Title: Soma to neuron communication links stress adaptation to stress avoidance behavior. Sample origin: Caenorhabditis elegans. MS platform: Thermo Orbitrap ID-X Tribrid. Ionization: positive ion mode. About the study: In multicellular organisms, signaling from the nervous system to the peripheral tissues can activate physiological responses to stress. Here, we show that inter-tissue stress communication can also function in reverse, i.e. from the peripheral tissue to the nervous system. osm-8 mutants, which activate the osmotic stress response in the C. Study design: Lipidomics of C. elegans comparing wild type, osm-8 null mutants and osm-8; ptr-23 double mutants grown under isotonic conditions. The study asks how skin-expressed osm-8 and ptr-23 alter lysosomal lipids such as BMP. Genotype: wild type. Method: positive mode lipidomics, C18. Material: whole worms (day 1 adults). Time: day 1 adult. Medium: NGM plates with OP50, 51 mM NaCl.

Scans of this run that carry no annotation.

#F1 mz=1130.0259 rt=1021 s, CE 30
|Product m/z|I|
|:---|:---|
|239.6005|100|
|259.7775|86|
|288.0445|87|

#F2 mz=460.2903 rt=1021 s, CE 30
|Product m/z|I|
|:---|:---|
|59.0603|40|
|88.1121|60|
|102.1282|34|
|119.0855|30|
|159.0654|100|
|213.0735|28|
|383.3168|74|

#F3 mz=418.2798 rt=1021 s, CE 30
|Product m/z|I|
|:---|:---|
|59.0604|50|
|88.1122|100|
|143.0534|40|
|294.0326|52|

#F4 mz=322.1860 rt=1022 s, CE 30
|Product m/z|I|
|:---|:---|
|67.4812|86|
|69.9845|100|
|71.8346|89|
|108.4974|89|

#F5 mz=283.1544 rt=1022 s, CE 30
|Product m/z|I|
|:---|:---|
|63.5548|89|
|63.8533|81|
|74.5027|75|
|78.5436|77|
|89.0597|100|
|91.9445|80|
|98.4973|81|
|126.1861|77|
|131.7111|76|
|140.5762|74|
|174.5806|79|
|229.2023|70|

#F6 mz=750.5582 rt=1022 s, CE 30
|Product m/z|I|
|:---|:---|
|88.1119|100|
|616.8630|3|
|620.8163|3|

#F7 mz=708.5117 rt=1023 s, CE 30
|Product m/z|I|
|:---|:---|
|95.1255|8|
|191.0617|7|
|495.2642|83|
|551.3300|100|
|552.3308|12|
|607.3905|65|
|663.4532|37|

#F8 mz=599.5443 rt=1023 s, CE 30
|Product m/z|I|
|:---|:---|
|68.2869|65|
|112.5903|59|
|133.0864|100|
|192.0928|68|
|216.6039|66|

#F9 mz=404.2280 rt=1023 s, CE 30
|Product m/z|I|
|:---|:---|
|60.2496|36|
|70.1466|33|
|82.6000|32|
|88.1120|100|
|139.1620|32|
|167.8547|32|

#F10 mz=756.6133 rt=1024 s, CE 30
|Product m/z|I|
|:---|:---|
|81.0699|34|
|246.2434|26|
|299.9376|29|
|353.3071|100|
|365.3053|85|

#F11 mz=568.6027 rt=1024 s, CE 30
|Product m/z|I|
|:---|:---|
|80.0937|74|
|88.1118|100|
|92.8875|68|
|125.1395|72|
|552.3219|68|

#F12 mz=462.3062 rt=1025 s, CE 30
|Product m/z|I|
|:---|:---|
|59.0605|41|
|88.1121|100|
|99.0441|38|
|102.1277|51|
|104.9278|31|
|218.9268|35|
|281.7936|35|
|417.7164|31|

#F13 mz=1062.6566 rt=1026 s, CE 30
|Product m/z|I|
|:---|:---|
|119.0854|100|
|120.0889|38|
|135.0808|11|
|256.2256|9|
|263.1275|24|
|264.1323|20|
|265.1318|7|
|406.7724|9|
|496.2698|12|
|552.3378|8|

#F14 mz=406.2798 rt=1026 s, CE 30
|Product m/z|I|
|:---|:---|
|69.6224|41|
|81.9540|29|
|88.1120|100|
|232.6137|37|
|254.4005|36|

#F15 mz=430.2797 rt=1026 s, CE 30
|Product m/z|I|
|:---|:---|
|57.4419|16|
|62.6849|17|
|72.1476|18|
|88.1118|100|
|91.9731|17|
|285.5736|18|

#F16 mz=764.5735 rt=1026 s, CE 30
|Product m/z|I|
|:---|:---|
|102.1274|100|
|148.1927|5|
|184.0731|8|
|640.6022|8|

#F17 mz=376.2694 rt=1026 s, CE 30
|Product m/z|I|
|:---|:---|
|81.9583|38|
|88.1121|100|
|94.9485|34|
|224.2054|35|
|305.8685|32|

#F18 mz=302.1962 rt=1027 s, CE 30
|Product m/z|I|
|:---|:---|
|74.4240|99|
|104.9435|84|
|160.6147|95|
|179.1059|98|
|219.6328|89|
|245.9470|92|
|276.6041|100|

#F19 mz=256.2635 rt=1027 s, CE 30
|Product m/z|I|
|:---|:---|
|53.8257|13|
|54.6873|13|
|55.0609|12|
|57.3804|15|
|78.0828|13|
|91.7825|13|
|92.4938|13|
|92.8152|13|
|235.5591|11|
|256.2631|100|

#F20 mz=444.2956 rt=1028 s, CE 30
|Product m/z|I|
|:---|:---|
|59.0603|42|
|88.1119|100|
|102.1280|46|
|154.9485|24|

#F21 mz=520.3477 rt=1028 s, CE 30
|Product m/z|I|
|:---|:---|
|59.0603|60|
|88.1118|100|
|102.1274|90|
|160.0722|38|
|289.7472|35|

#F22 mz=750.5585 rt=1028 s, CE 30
|Product m/z|I|
|:---|:---|
|88.1120|100|
|609.5760|5|
|609.9454|3|

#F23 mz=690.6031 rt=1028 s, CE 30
|Product m/z|I|
|:---|:---|
|75.0751|76|
|77.7050|80|
|89.7247|77|
|113.6226|73|
|119.2680|71|
|217.9501|81|
|288.2806|100|

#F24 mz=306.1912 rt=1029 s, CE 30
|Product m/z|I|
|:---|:---|
|66.0293|100|
|152.0501|82|
|279.2200|86|

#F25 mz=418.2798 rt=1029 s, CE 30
|Product m/z|I|
|:---|:---|
|59.0601|60|
|74.0958|38|
|88.1120|100|
|136.0298|28|
|278.9032|30|

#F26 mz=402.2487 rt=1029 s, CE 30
|Product m/z|I|
|:---|:---|
|50.7248|25|
|88.1121|100|
|102.1280|32|
|151.6836|21|
|216.9620|24|
|218.5269|28|

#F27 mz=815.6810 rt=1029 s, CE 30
|Product m/z|I|
|:---|:---|
|184.0731|81|
|238.2526|20|
|239.2554|11|
|250.2527|100|
|251.2561|47|
|268.2645|10|
|269.2693|4|
|384.3845|5|
|605.6065|6|
|616.6048|10|
|617.6065|29|
|618.6133|5|
|619.6257|5|
|635.6218|10|

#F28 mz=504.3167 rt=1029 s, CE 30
|Product m/z|I|
|:---|:---|
|88.1121|100|
|110.2220|24|
|238.6487|25|

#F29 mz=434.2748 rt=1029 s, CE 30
|Product m/z|I|
|:---|:---|
|74.0963|29|
|88.1120|100|
|97.0642|26|
|172.7930|24|

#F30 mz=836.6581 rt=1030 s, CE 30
|Product m/z|I|
|:---|:---|
|92.9622|5|
|184.0733|13|
|498.0641|3|
|836.6569|100|
